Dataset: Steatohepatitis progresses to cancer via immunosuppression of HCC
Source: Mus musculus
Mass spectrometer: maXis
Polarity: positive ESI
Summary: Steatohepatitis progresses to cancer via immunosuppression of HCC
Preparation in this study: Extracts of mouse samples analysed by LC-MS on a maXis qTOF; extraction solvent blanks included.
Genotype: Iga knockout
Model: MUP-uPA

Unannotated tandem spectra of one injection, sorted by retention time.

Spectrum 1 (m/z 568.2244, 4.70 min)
355.2609 (I=3)
373.2770 (I=3)
393.2103 (I=24)
394.2098 (I=5)
411.2212 (I=26)
412.2218 (I=10)
429.2307 (I=23)
430.2397 (I=4)
447.2411 (I=14)
448.2353 (I=3)
465.2527 (I=3)
491.1713 (I=3)
509.1895 (I=6)
510.1865 (I=3)
527.1976 (I=49)
528.1994 (I=11)
529.2049 (I=4)
545.2076 (I=100)
546.2114 (I=32)
547.2106 (I=8)
548.2127 (I=2)

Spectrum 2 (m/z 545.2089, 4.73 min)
120.0785 (I=18)
195.0930 (I=20)
228.1426 (I=14)
257.1913 (I=18)
285.2201 (I=13)
355.2640 (I=46)
356.2692 (I=33)
373.2780 (I=43)
393.1568 (I=23)
393.2183 (I=31)
394.2141 (I=22)
409.1866 (I=38)
411.2193 (I=43)
412.2320 (I=23)
427.2005 (I=15)
429.2398 (I=31)
429.2968 (I=26)
430.2306 (I=14)
447.2423 (I=21)
487.7294 (I=15)
491.3471 (I=15)
498.4739 (I=15)
509.1763 (I=15)
527.1960 (I=52)
530.1968 (I=17)
543.1712 (I=29)
543.3511 (I=28)
545.2114 (I=100)

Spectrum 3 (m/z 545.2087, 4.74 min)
115.0511 (I=22)
119.0309 (I=17)
120.0805 (I=23)
147.1221 (I=25)
201.1632 (I=18)
207.1414 (I=27)
214.1639 (I=19)
293.1854 (I=27)
355.2663 (I=73)
356.2835 (I=18)
378.1776 (I=18)
393.2127 (I=49)
405.1515 (I=18)
409.1814 (I=54)
411.2244 (I=45)
413.1852 (I=17)
427.1260 (I=18)
429.2283 (I=49)
429.2982 (I=39)
430.2333 (I=29)
447.2549 (I=24)
507.4916 (I=20)
510.1942 (I=26)
527.1553 (I=24)
527.2002 (I=89)
543.1646 (I=21)
543.3599 (I=20)
545.2046 (I=100)

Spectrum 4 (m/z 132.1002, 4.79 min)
86.0951 (I=100)
87.0959 (I=7)
91.0527 (I=5)
132.1009 (I=70)

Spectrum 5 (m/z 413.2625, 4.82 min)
129.0688 (I=6)
137.0940 (I=6)
159.1139 (I=6)
167.1138 (I=7)
173.1340 (I=8)
177.1273 (I=14)
179.1357 (I=6)
180.1436 (I=7)
183.0829 (I=7)
211.1324 (I=8)
213.1654 (I=8)
223.1471 (I=9)
285.1602 (I=9)
305.1877 (I=9)
318.2227 (I=7)
344.2378 (I=8)
377.2326 (I=12)
393.2515 (I=8)
393.7485 (I=9)
394.2056 (I=7)
397.2704 (I=9)
402.7085 (I=7)
406.2349 (I=9)
411.1998 (I=8)
411.2166 (I=8)
411.2474 (I=9)
411.3039 (I=7)
413.2676 (I=100)

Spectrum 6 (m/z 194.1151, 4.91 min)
82.0736 (I=9)
120.0799 (I=10)
135.0433 (I=39)
149.1298 (I=8)
154.9695 (I=8)
159.0671 (I=13)
161.0899 (I=12)
172.1367 (I=9)
177.1213 (I=5)
194.1151 (I=100)

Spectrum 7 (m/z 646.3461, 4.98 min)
86.0938 (I=13)
116.0691 (I=8)
120.0819 (I=15)
128.1044 (I=7)
129.1026 (I=11)
143.1146 (I=8)
150.0923 (I=10)
157.1322 (I=8)
180.1003 (I=10)
184.1553 (I=9)
215.1382 (I=100)
216.1427 (I=10)
261.1588 (I=7)
303.2239 (I=8)
328.2191 (I=9)
349.6854 (I=8)
351.2317 (I=8)
371.2433 (I=12)
371.7493 (I=9)
375.1284 (I=8)
443.1848 (I=8)
485.2429 (I=15)
497.7834 (I=7)
500.2180 (I=12)
532.8359 (I=8)
539.2829 (I=12)
643.3218 (I=28)
644.3314 (I=9)

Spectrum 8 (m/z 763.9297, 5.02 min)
120.0782 (I=44)
184.0665 (I=39)
201.1237 (I=60)
215.1412 (I=33)
229.1200 (I=100)
258.1455 (I=29)
300.1632 (I=56)
321.2498 (I=28)
327.1676 (I=31)
353.2597 (I=33)
355.2534 (I=56)
356.2614 (I=44)
362.1783 (I=27)
389.2620 (I=36)
413.2464 (I=30)
431.3092 (I=36)
472.2719 (I=84)
488.2351 (I=32)
506.2474 (I=26)
526.3234 (I=62)
639.3954 (I=31)
652.3641 (I=27)
681.3609 (I=26)
691.3905 (I=26)
753.1118 (I=26)
760.4137 (I=64)
761.4128 (I=48)
763.9257 (I=57)

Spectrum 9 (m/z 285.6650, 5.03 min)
81.0661 (I=16)
139.0426 (I=9)
142.0762 (I=13)
146.0639 (I=8)
156.0884 (I=9)
157.0731 (I=10)
160.1305 (I=11)
161.1337 (I=12)
177.1321 (I=9)
191.1008 (I=10)
197.1079 (I=11)
199.1420 (I=10)
200.1184 (I=16)
205.0984 (I=14)
206.1156 (I=74)
215.1211 (I=33)
224.1239 (I=100)
233.1292 (I=54)
242.1349 (I=81)
245.1331 (I=18)
251.1429 (I=89)
253.1079 (I=10)
257.2529 (I=13)
260.1457 (I=58)
263.1490 (I=25)
269.1113 (I=9)
272.1548 (I=35)
274.1577 (I=10)

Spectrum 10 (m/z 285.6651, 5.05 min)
81.0644 (I=9)
95.0836 (I=15)
149.0995 (I=8)
154.0684 (I=9)
157.0139 (I=8)
161.1335 (I=15)
164.0749 (I=10)
175.0762 (I=10)
191.1010 (I=12)
196.0948 (I=19)
200.1131 (I=11)
206.1130 (I=42)
215.1176 (I=55)
216.1234 (I=11)
217.0720 (I=11)
218.1218 (I=8)
224.1250 (I=100)
233.1310 (I=82)
242.1358 (I=82)
251.1379 (I=79)
254.1427 (I=15)
257.2460 (I=18)
260.1472 (I=55)
261.1473 (I=14)
263.1458 (I=22)
272.1574 (I=58)
274.1589 (I=13)
283.1746 (I=7)

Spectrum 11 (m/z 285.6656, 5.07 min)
121.0987 (I=9)
145.1054 (I=15)
159.1148 (I=16)
171.0835 (I=9)
172.0810 (I=11)
176.0764 (I=12)
178.0672 (I=9)
185.1307 (I=8)
191.1107 (I=12)
197.1071 (I=14)
199.1468 (I=9)
200.1128 (I=10)
206.1129 (I=41)
215.1196 (I=51)
224.1246 (I=100)
233.1287 (I=55)
235.0990 (I=10)
242.1365 (I=44)
251.0948 (I=10)
251.1395 (I=59)
254.1434 (I=12)
260.1497 (I=86)
261.1510 (I=15)
262.8458 (I=8)
263.1480 (I=17)
272.1551 (I=59)
273.1727 (I=8)
283.1660 (I=15)

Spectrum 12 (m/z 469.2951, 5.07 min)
81.0669 (I=20)
147.1137 (I=18)
185.1309 (I=19)
355.2623 (I=67)
356.2662 (I=21)
373.2754 (I=17)
392.2494 (I=19)
401.2560 (I=30)
401.7588 (I=17)
410.2581 (I=70)
410.7597 (I=35)
411.2219 (I=38)
419.2630 (I=73)
419.7628 (I=41)
428.2706 (I=46)
428.7691 (I=22)
429.2311 (I=99)
430.2325 (I=18)
437.2731 (I=23)
446.2808 (I=41)
446.7797 (I=22)
447.2413 (I=100)
448.2463 (I=30)
449.2814 (I=23)
457.7899 (I=83)
458.2931 (I=49)
465.2518 (I=84)
466.2603 (I=25)

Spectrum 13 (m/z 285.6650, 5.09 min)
119.0852 (I=14)
123.0787 (I=11)
131.8825 (I=8)
140.8398 (I=10)
160.0828 (I=10)
169.0740 (I=13)
173.1295 (I=9)
184.0972 (I=15)
187.1024 (I=20)
205.1016 (I=9)
206.1127 (I=47)
214.0444 (I=8)
215.1194 (I=56)
218.1249 (I=18)
224.1253 (I=100)
225.1223 (I=10)
233.1291 (I=75)
234.1343 (I=9)
242.1334 (I=34)
243.1458 (I=10)
251.1402 (I=74)
252.1445 (I=11)
254.1447 (I=11)
260.1458 (I=43)
263.1485 (I=38)
269.1084 (I=11)
272.1561 (I=53)
274.1630 (I=19)

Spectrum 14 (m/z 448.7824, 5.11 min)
144.0952 (I=18)
145.0979 (I=25)
158.0966 (I=18)
159.1182 (I=31)
169.0974 (I=25)
185.1335 (I=22)
195.1198 (I=27)
199.1460 (I=19)
337.2448 (I=23)
337.8901 (I=18)
355.2662 (I=78)
356.2633 (I=32)
373.2747 (I=39)
374.2752 (I=18)
401.2765 (I=25)
410.2637 (I=54)
411.2165 (I=20)
413.3104 (I=64)
414.3393 (I=52)
419.2581 (I=23)
429.2296 (I=21)
429.3086 (I=23)
431.2425 (I=25)
431.3210 (I=22)
431.3608 (I=37)
436.2801 (I=22)
446.2769 (I=65)
447.2682 (I=100)

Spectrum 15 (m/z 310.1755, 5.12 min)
81.0701 (I=6)
83.0806 (I=7)
85.0967 (I=7)
111.1193 (I=10)
121.1058 (I=7)
135.1196 (I=7)
146.0984 (I=7)
148.0732 (I=6)
149.0129 (I=11)
151.1504 (I=9)
159.1222 (I=7)
161.1295 (I=14)
165.1021 (I=11)
178.1267 (I=7)
192.0771 (I=9)
193.0959 (I=35)
217.1127 (I=8)
228.1198 (I=7)
250.1284 (I=8)
263.2362 (I=9)
264.1707 (I=57)
265.1765 (I=15)
265.2485 (I=17)
273.1801 (I=7)
275.2001 (I=8)
279.1497 (I=12)
288.1538 (I=7)
310.1786 (I=100)

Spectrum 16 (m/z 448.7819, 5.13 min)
105.0671 (I=17)
111.0790 (I=13)
119.0819 (I=17)
135.1194 (I=13)
145.0999 (I=23)
159.1156 (I=12)
173.1324 (I=20)
185.1315 (I=17)
197.1279 (I=18)
227.1816 (I=15)
242.2700 (I=13)
321.2680 (I=13)
355.2675 (I=26)
373.2744 (I=16)
392.7462 (I=17)
395.2991 (I=20)
411.2262 (I=15)
411.2607 (I=22)
413.2915 (I=14)
429.2411 (I=34)
432.3111 (I=17)
437.2743 (I=59)
437.7759 (I=26)
438.2760 (I=24)
446.2511 (I=17)
446.3027 (I=23)
446.7922 (I=23)
447.2411 (I=100)

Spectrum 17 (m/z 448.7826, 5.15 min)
139.1125 (I=19)
151.1084 (I=17)
161.1329 (I=18)
171.1137 (I=18)
213.1583 (I=17)
269.1886 (I=17)
299.2052 (I=18)
355.2632 (I=67)
356.2673 (I=20)
373.2760 (I=46)
374.2798 (I=22)
391.2835 (I=37)
395.2938 (I=33)
410.2579 (I=66)
410.7625 (I=23)
411.2223 (I=26)
414.3061 (I=25)
419.2685 (I=36)
428.2731 (I=40)
428.7619 (I=19)
429.2288 (I=53)
429.2783 (I=32)
430.2483 (I=26)
431.3243 (I=32)
437.2777 (I=60)
437.7709 (I=19)
439.2766 (I=16)
447.2429 (I=100)

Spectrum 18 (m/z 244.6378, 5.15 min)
81.0649 (I=7)
98.9740 (I=9)
133.0664 (I=8)
145.0977 (I=7)
159.1155 (I=23)
165.0851 (I=7)
170.0775 (I=10)
177.0191 (I=7)
178.0987 (I=10)
184.0975 (I=8)
187.1057 (I=8)
189.0845 (I=14)
197.1026 (I=8)
199.9908 (I=12)
206.1140 (I=19)
207.1174 (I=13)
209.1098 (I=11)
210.1287 (I=9)
212.1507 (I=7)
215.1182 (I=41)
224.1250 (I=39)
226.0665 (I=10)
233.1304 (I=100)
234.1082 (I=8)
236.1332 (I=9)
237.1082 (I=12)
242.1354 (I=68)
243.0925 (I=13)

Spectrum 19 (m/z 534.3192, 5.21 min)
136.0736 (I=3)
143.0334 (I=13)
172.1122 (I=8)
195.1197 (I=6)
198.1283 (I=3)
209.1294 (I=4)
223.1439 (I=5)
270.1858 (I=3)
307.2202 (I=4)
337.2582 (I=4)
353.2303 (I=3)
355.2639 (I=4)
373.2816 (I=4)
410.2231 (I=3)
412.2039 (I=4)
418.2527 (I=3)
447.2556 (I=4)
465.2525 (I=12)
466.2573 (I=6)
493.2430 (I=5)
511.2624 (I=5)
513.2910 (I=3)
516.3124 (I=6)
531.3047 (I=4)
531.3575 (I=10)
532.2652 (I=4)
532.3867 (I=5)
534.3223 (I=100)

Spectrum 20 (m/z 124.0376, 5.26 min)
84.9477 (I=3)
124.0379 (I=100)

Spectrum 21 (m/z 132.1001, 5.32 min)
86.0939 (I=75)
87.0997 (I=7)
122.0181 (I=3)
132.1004 (I=100)

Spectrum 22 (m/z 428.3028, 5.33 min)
85.0258 (I=11)
105.0687 (I=6)
119.0857 (I=4)
121.0995 (I=8)
133.1007 (I=7)
135.0779 (I=7)
145.0981 (I=7)
159.1182 (I=8)
160.1150 (I=5)
161.1302 (I=6)
173.1261 (I=5)
201.1603 (I=4)
213.1670 (I=9)
227.1835 (I=8)
231.1755 (I=7)
245.1595 (I=7)
249.1824 (I=16)
337.2538 (I=7)
355.2619 (I=70)
356.2657 (I=19)
373.2733 (I=33)
374.2715 (I=14)
391.2856 (I=14)
392.2841 (I=8)
426.2098 (I=5)
426.2718 (I=4)
426.3259 (I=14)
428.3025 (I=100)

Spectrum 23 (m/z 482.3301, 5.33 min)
75.0231 (I=29)
92.0504 (I=35)
131.0858 (I=28)
204.0991 (I=14)
209.1293 (I=14)
221.1538 (I=16)
251.1806 (I=18)
275.1403 (I=15)
317.1797 (I=14)
319.2418 (I=22)
335.1864 (I=22)
337.2585 (I=17)
355.2631 (I=21)
382.2067 (I=15)
410.2407 (I=17)
428.3094 (I=45)
430.3189 (I=17)
434.3239 (I=17)
444.2926 (I=14)
446.3086 (I=100)
448.2327 (I=16)
448.3111 (I=16)
464.3151 (I=85)
479.2811 (I=39)
479.7429 (I=23)
480.2326 (I=15)
480.3438 (I=32)
482.3315 (I=97)

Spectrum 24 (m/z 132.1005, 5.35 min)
86.0943 (I=97)
112.0279 (I=6)
132.1007 (I=100)

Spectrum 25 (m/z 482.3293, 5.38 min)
75.0228 (I=10)
131.0873 (I=10)
145.0990 (I=8)
175.1448 (I=8)
213.1642 (I=10)
241.1936 (I=8)
270.1858 (I=10)
277.1585 (I=8)
317.1882 (I=11)
335.1874 (I=13)
337.2523 (I=26)
353.2049 (I=22)
379.2149 (I=8)
428.2979 (I=100)
429.3007 (I=22)
431.2717 (I=8)
445.3211 (I=9)
446.3117 (I=51)
447.3119 (I=27)
464.3185 (I=31)
465.2822 (I=14)
465.3323 (I=11)
466.3208 (I=15)
479.2633 (I=8)
479.2987 (I=15)
480.2415 (I=8)
480.2864 (I=8)
482.3326 (I=77)

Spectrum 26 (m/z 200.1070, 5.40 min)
76.9249 (I=7)
109.0510 (I=12)
117.9797 (I=5)
157.9979 (I=6)
161.9602 (I=4)
170.9814 (I=5)
173.1143 (I=5)
176.0216 (I=6)
176.9753 (I=6)
177.0846 (I=8)
185.0786 (I=6)
195.9735 (I=10)
200.1082 (I=100)

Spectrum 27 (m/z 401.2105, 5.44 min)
95.0816 (I=19)
133.1039 (I=11)
145.0632 (I=13)
162.0182 (I=12)
173.0964 (I=15)
179.0535 (I=13)
185.1304 (I=11)
222.1847 (I=29)
223.1713 (I=11)
224.1611 (I=15)
227.1271 (I=21)
238.1648 (I=12)
239.1456 (I=13)
262.1805 (I=18)
280.1790 (I=16)
281.1694 (I=20)
308.1678 (I=100)
309.1758 (I=15)
323.1975 (I=13)
345.2407 (I=15)
363.2502 (I=16)
365.1875 (I=13)
383.1962 (I=41)
383.2747 (I=20)
384.2012 (I=21)
399.2080 (I=19)
399.3255 (I=12)
401.2111 (I=56)

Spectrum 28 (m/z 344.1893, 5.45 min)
95.0782 (I=4)
110.0701 (I=4)
122.0256 (I=14)
139.0210 (I=5)
147.1144 (I=5)
151.1495 (I=4)
155.1411 (I=6)
163.1520 (I=8)
172.0444 (I=4)
195.1733 (I=4)
222.1889 (I=32)
223.1681 (I=44)
224.1711 (I=4)
239.1462 (I=72)
240.1498 (I=9)
240.1996 (I=14)
255.1416 (I=4)
258.1252 (I=4)
258.1526 (I=7)
263.1516 (I=4)
298.1866 (I=4)
309.2517 (I=4)
325.1789 (I=4)
326.1796 (I=26)
327.1732 (I=9)
338.8952 (I=5)
342.2691 (I=10)
344.1902 (I=100)

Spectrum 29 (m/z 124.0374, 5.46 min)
84.9068 (I=3)
124.0378 (I=100)

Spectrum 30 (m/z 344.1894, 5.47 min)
81.0689 (I=2)
88.0383 (I=2)
99.0239 (I=2)
122.0250 (I=5)
127.0215 (I=5)
135.1149 (I=2)
139.0192 (I=5)
154.1597 (I=3)
155.1418 (I=16)
156.1460 (I=2)
169.1005 (I=2)
175.1471 (I=3)
177.1637 (I=3)
222.1853 (I=29)
223.1427 (I=2)
223.1707 (I=33)
224.1738 (I=6)
239.1457 (I=55)
240.1500 (I=6)
240.1983 (I=8)
255.1402 (I=3)
258.1494 (I=5)
280.1729 (I=5)
284.1696 (I=4)
326.1803 (I=18)
327.1692 (I=10)
328.1723 (I=5)
344.1896 (I=100)

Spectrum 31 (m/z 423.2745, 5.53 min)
130.0623 (I=19)
135.1139 (I=9)
145.0984 (I=6)
147.1116 (I=7)
165.1255 (I=9)
180.0982 (I=10)
195.1345 (I=10)
224.1700 (I=6)
235.1593 (I=6)
241.1953 (I=6)
249.1800 (I=6)
277.2136 (I=10)
279.2318 (I=11)
293.1855 (I=11)
295.2358 (I=8)
305.2303 (I=7)
321.2456 (I=7)
323.2503 (I=11)
341.2487 (I=35)
342.2469 (I=6)
351.2317 (I=8)
375.1533 (I=6)
387.2558 (I=11)
389.2702 (I=8)
405.2646 (I=64)
406.2652 (I=10)
421.2510 (I=18)
423.2751 (I=100)

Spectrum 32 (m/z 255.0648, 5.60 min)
88.0353 (I=7)
134.0856 (I=5)
147.0685 (I=8)
148.0553 (I=6)
153.0183 (I=24)
153.0849 (I=5)
193.1582 (I=10)
209.1483 (I=5)
215.1190 (I=12)
224.1257 (I=42)
226.1202 (I=7)
233.1321 (I=8)
239.1415 (I=3)
243.1440 (I=4)
255.0620 (I=100)

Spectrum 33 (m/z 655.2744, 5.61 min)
152.0997 (I=1)
181.1010 (I=1)
185.0981 (I=1)
200.1801 (I=1)
215.1393 (I=2)
239.1800 (I=2)
240.1037 (I=1)
249.1924 (I=1)
254.1490 (I=1)
279.2395 (I=1)
358.2737 (I=1)
426.3176 (I=2)
433.2336 (I=2)
464.2197 (I=1)
478.2340 (I=4)
511.1845 (I=1)
523.2387 (I=4)
524.2521 (I=1)
537.2474 (I=5)
582.2006 (I=1)
595.2623 (I=2)
596.2646 (I=11)
597.2653 (I=3)
625.0076 (I=1)
652.3646 (I=4)
653.3095 (I=2)
653.3906 (I=1)
655.2740 (I=100)

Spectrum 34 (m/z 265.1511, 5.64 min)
107.0820 (I=11)
110.1009 (I=8)
131.0856 (I=10)
145.1002 (I=17)
147.1173 (I=15)
150.0701 (I=10)
161.0753 (I=10)
170.0762 (I=11)
176.0729 (I=14)
181.0581 (I=10)
189.0897 (I=10)
206.1138 (I=24)
208.1135 (I=10)
215.0777 (I=13)
215.1179 (I=79)
223.1145 (I=15)
224.1244 (I=100)
224.2792 (I=7)
233.1276 (I=62)
236.1337 (I=9)
241.1256 (I=10)
242.1330 (I=81)
245.1414 (I=21)
251.1559 (I=7)
253.1219 (I=7)
254.1426 (I=58)
257.2112 (I=8)
263.1467 (I=14)

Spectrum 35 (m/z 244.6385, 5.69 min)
79.0496 (I=4)
81.0677 (I=4)
133.0992 (I=5)
144.0585 (I=4)
146.0554 (I=4)
148.1204 (I=3)
153.0242 (I=4)
158.0557 (I=3)
159.0729 (I=3)
167.0336 (I=5)
169.0669 (I=7)
169.0972 (I=4)
170.0790 (I=6)
171.0804 (I=6)
183.0980 (I=8)
190.0922 (I=6)
194.0948 (I=3)
198.1373 (I=4)
206.1208 (I=6)
215.0771 (I=4)
215.1181 (I=7)
224.1245 (I=48)
225.1211 (I=6)
233.1305 (I=78)
234.1358 (I=3)
235.0970 (I=5)
239.0722 (I=3)
242.1338 (I=100)

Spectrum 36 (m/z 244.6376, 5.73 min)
107.0838 (I=8)
111.9843 (I=10)
131.0834 (I=10)
157.1123 (I=9)
160.0737 (I=9)
161.1326 (I=8)
170.0755 (I=18)
175.0483 (I=11)
189.1590 (I=6)
196.0926 (I=11)
197.1036 (I=10)
199.1615 (I=11)
202.1203 (I=11)
205.0532 (I=8)
206.1142 (I=24)
211.0456 (I=12)
212.0909 (I=11)
215.1156 (I=33)
216.1148 (I=12)
217.0628 (I=6)
223.7913 (I=14)
224.1250 (I=100)
225.1003 (I=10)
231.2103 (I=12)
233.1321 (I=99)
234.7851 (I=9)
240.1865 (I=12)
242.1317 (I=74)

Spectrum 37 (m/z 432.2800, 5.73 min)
81.0645 (I=11)
85.0240 (I=14)
90.0366 (I=10)
121.1005 (I=14)
133.0991 (I=9)
145.0985 (I=17)
163.1449 (I=11)
165.1189 (I=11)
169.1034 (I=9)
187.1543 (I=10)
201.1588 (I=9)
203.1829 (I=9)
214.1759 (I=10)
223.1376 (I=10)
224.1256 (I=9)
251.1646 (I=10)
264.2740 (I=9)
314.2331 (I=9)
337.2393 (I=10)
395.3001 (I=37)
396.3011 (I=17)
413.3078 (I=100)
414.2248 (I=12)
415.3193 (I=81)
416.3291 (I=19)
417.2850 (I=10)
430.3156 (I=49)
432.2780 (I=78)

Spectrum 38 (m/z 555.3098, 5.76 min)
85.0255 (I=21)
120.0776 (I=20)
125.0580 (I=5)
131.0694 (I=10)
161.1327 (I=7)
166.0867 (I=39)
169.1168 (I=6)
173.1272 (I=7)
199.1427 (I=11)
201.1630 (I=6)
217.1045 (I=5)
221.1551 (I=9)
309.2408 (I=6)
368.6892 (I=5)
378.2612 (I=6)
454.3011 (I=5)
455.2006 (I=5)
455.3127 (I=61)
456.3141 (I=28)
474.3428 (I=13)
502.3239 (I=6)
520.3516 (I=17)
521.3483 (I=11)
522.3463 (I=5)
538.3552 (I=23)
539.3549 (I=12)
552.5558 (I=7)
555.3124 (I=100)

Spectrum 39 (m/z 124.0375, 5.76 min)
113.9601 (I=4)
124.0367 (I=100)

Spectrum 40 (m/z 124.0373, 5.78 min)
99.9434 (I=6)
113.9661 (I=6)
124.0379 (I=100)

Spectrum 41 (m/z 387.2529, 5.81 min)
131.0846 (I=2)
145.0983 (I=2)
155.0846 (I=5)
159.1151 (I=2)
161.0951 (I=2)
169.0998 (I=2)
171.1146 (I=2)
173.0953 (I=6)
183.1162 (I=4)
195.1155 (I=4)
197.1330 (I=3)
209.1337 (I=2)
210.1395 (I=4)
211.1444 (I=2)
227.1417 (I=3)
233.1536 (I=2)
241.1603 (I=2)
268.1794 (I=2)
293.1901 (I=2)
311.2016 (I=13)
312.2003 (I=4)
325.2180 (I=2)
333.2191 (I=2)
351.2318 (I=8)
369.2427 (I=51)
370.2449 (I=10)
371.2520 (I=3)
387.2536 (I=100)

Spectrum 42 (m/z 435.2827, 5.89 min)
81.0660 (I=13)
83.0827 (I=7)
93.0676 (I=7)
121.0372 (I=9)
139.0508 (I=36)
140.0539 (I=8)
157.1042 (I=11)
159.1236 (I=7)
181.1026 (I=9)
183.1153 (I=14)
211.1475 (I=7)
215.1815 (I=6)
241.1853 (I=8)
269.0902 (I=6)
355.2598 (I=7)
357.2727 (I=14)
367.2667 (I=7)
377.2885 (I=6)
394.7581 (I=6)
397.2830 (I=8)
397.3065 (I=8)
415.3221 (I=22)
416.3179 (I=16)
424.7274 (I=6)
432.7916 (I=7)
433.2608 (I=8)
433.2935 (I=16)
435.2819 (I=100)

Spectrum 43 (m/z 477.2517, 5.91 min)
75.0237 (I=12)
92.0519 (I=8)
155.0835 (I=6)
196.1234 (I=6)
199.1478 (I=8)
213.1612 (I=6)
227.1801 (I=6)
255.0981 (I=7)
337.2524 (I=10)
357.2784 (I=11)
395.2198 (I=9)
411.2427 (I=10)
413.2352 (I=27)
415.2126 (I=6)
428.2950 (I=23)
431.2482 (I=53)
432.2425 (I=6)
446.3057 (I=8)
449.2578 (I=100)
450.2575 (I=26)
459.2606 (I=15)
459.3192 (I=11)
462.2902 (I=8)
474.2613 (I=6)
474.3780 (I=17)
475.3074 (I=8)
475.3656 (I=12)
477.2479 (I=29)

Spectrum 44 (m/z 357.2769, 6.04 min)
76.0353 (I=16)
87.0089 (I=15)
90.9730 (I=13)
119.0828 (I=15)
131.0866 (I=23)
137.1158 (I=14)
139.0781 (I=14)
142.0652 (I=17)
151.1208 (I=14)
175.1435 (I=21)
177.1601 (I=14)
187.1492 (I=19)
195.1358 (I=16)
197.0794 (I=17)
209.1515 (I=14)
211.1375 (I=14)
229.1954 (I=31)
230.2017 (I=14)
241.0717 (I=15)
275.1991 (I=14)
301.1472 (I=14)
312.2931 (I=14)
320.2288 (I=21)
337.2406 (I=16)
338.1903 (I=16)
341.2878 (I=17)
355.2594 (I=60)
357.2761 (I=100)

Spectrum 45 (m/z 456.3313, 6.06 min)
85.0235 (I=8)
86.0957 (I=4)
95.0828 (I=6)
121.0985 (I=5)
129.1036 (I=4)
145.1006 (I=5)
149.0960 (I=4)
163.1384 (I=3)
167.1459 (I=4)
175.0751 (I=7)
255.2049 (I=5)
271.2276 (I=8)
277.1892 (I=3)
277.2219 (I=9)
285.1785 (I=4)
298.3504 (I=4)
355.2610 (I=4)
377.1440 (I=4)
396.2318 (I=4)
414.2690 (I=9)
414.2953 (I=8)
435.1801 (I=4)
437.2242 (I=4)
437.2689 (I=4)
439.2664 (I=9)
453.2221 (I=4)
454.2642 (I=9)
456.3269 (I=100)

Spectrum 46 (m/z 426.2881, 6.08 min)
81.0667 (I=9)
95.0878 (I=6)
109.0995 (I=6)
123.1158 (I=4)
133.0987 (I=6)
135.0791 (I=6)
148.0593 (I=27)
159.1159 (I=4)
167.1069 (I=4)
195.1414 (I=5)
202.0682 (I=5)
209.1502 (I=18)
219.2047 (I=5)
223.1763 (I=7)
243.2067 (I=7)
279.2309 (I=100)
280.2354 (I=20)
309.2808 (I=4)
326.3104 (I=6)
343.1974 (I=6)
345.2364 (I=5)
353.2471 (I=7)
361.1949 (I=8)
389.2271 (I=7)
389.2724 (I=6)
408.2626 (I=7)
424.2564 (I=8)
424.2826 (I=7)

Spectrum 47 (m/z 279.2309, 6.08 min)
81.0643 (I=21)
92.0437 (I=12)
93.0661 (I=12)
95.0824 (I=21)
97.0616 (I=12)
149.0951 (I=16)
159.1104 (I=18)
163.0184 (I=10)
163.1086 (I=10)
165.1638 (I=14)
167.0295 (I=14)
187.0184 (I=10)
187.1502 (I=12)
195.0300 (I=14)
215.1274 (I=11)
217.1121 (I=14)
223.1707 (I=14)
224.0963 (I=12)
225.1338 (I=14)
226.1374 (I=9)
226.8112 (I=17)
236.1420 (I=15)
248.0888 (I=14)
253.1097 (I=10)
255.0090 (I=10)
255.1421 (I=12)
261.1479 (I=12)
279.2276 (I=100)

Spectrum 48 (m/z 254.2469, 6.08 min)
85.0282 (I=4)
93.0674 (I=8)
137.0942 (I=8)
149.1325 (I=8)
172.0835 (I=7)
187.0850 (I=5)
193.1643 (I=9)
209.1261 (I=6)
221.0352 (I=7)
224.1237 (I=6)
224.2509 (I=15)
232.2043 (I=10)
233.0799 (I=5)
233.1207 (I=9)
235.1448 (I=7)
236.2310 (I=9)
237.2148 (I=9)
239.1506 (I=5)
241.1134 (I=5)
243.1205 (I=12)
243.1711 (I=6)
244.1298 (I=3)
254.2484 (I=100)

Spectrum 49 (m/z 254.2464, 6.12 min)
81.0353 (I=9)
82.0569 (I=10)
85.0613 (I=13)
95.0843 (I=11)
119.0200 (I=17)
132.9639 (I=10)
133.0883 (I=10)
157.0654 (I=10)
161.1322 (I=15)
165.0785 (I=13)
171.9154 (I=13)
173.0299 (I=13)
177.1122 (I=11)
190.0824 (I=21)
191.1770 (I=13)
193.1346 (I=11)
210.1269 (I=11)
210.9510 (I=11)
211.1143 (I=13)
219.0803 (I=10)
223.0694 (I=12)
224.2366 (I=23)
232.1238 (I=17)
233.1334 (I=32)
236.2326 (I=16)
238.0649 (I=11)
245.1459 (I=22)
254.2484 (I=100)

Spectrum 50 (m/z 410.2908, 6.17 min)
107.0835 (I=6)
119.0829 (I=8)
133.0973 (I=7)
134.1048 (I=4)
147.1113 (I=12)
189.1653 (I=12)
190.1607 (I=6)
199.1703 (I=4)
201.1630 (I=5)
207.1751 (I=7)
211.1474 (I=6)
211.2045 (I=7)
227.0910 (I=7)
229.2017 (I=4)
240.2426 (I=4)
271.2280 (I=10)
279.2382 (I=6)
283.1439 (I=4)
301.2219 (I=4)
339.2272 (I=4)
355.1806 (I=4)
355.2728 (I=8)
357.3020 (I=8)
365.1427 (I=4)
373.2714 (I=5)
391.2456 (I=5)
408.2800 (I=6)
410.2910 (I=100)

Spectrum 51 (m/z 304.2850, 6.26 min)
81.0655 (I=5)
83.0792 (I=11)
95.0821 (I=10)
105.0671 (I=7)
123.1127 (I=9)
149.0134 (I=12)
166.0586 (I=6)
177.0369 (I=7)
199.1141 (I=6)
215.1102 (I=8)
250.2541 (I=8)
252.8737 (I=8)
256.2570 (I=6)
261.1419 (I=9)
261.2239 (I=5)
262.1441 (I=7)
266.1247 (I=9)
268.2643 (I=17)
270.1484 (I=17)
271.1394 (I=5)
286.2798 (I=10)
287.1947 (I=8)
287.2271 (I=9)
293.1526 (I=6)
296.1450 (I=8)
302.2486 (I=8)
302.6888 (I=8)
304.2862 (I=100)
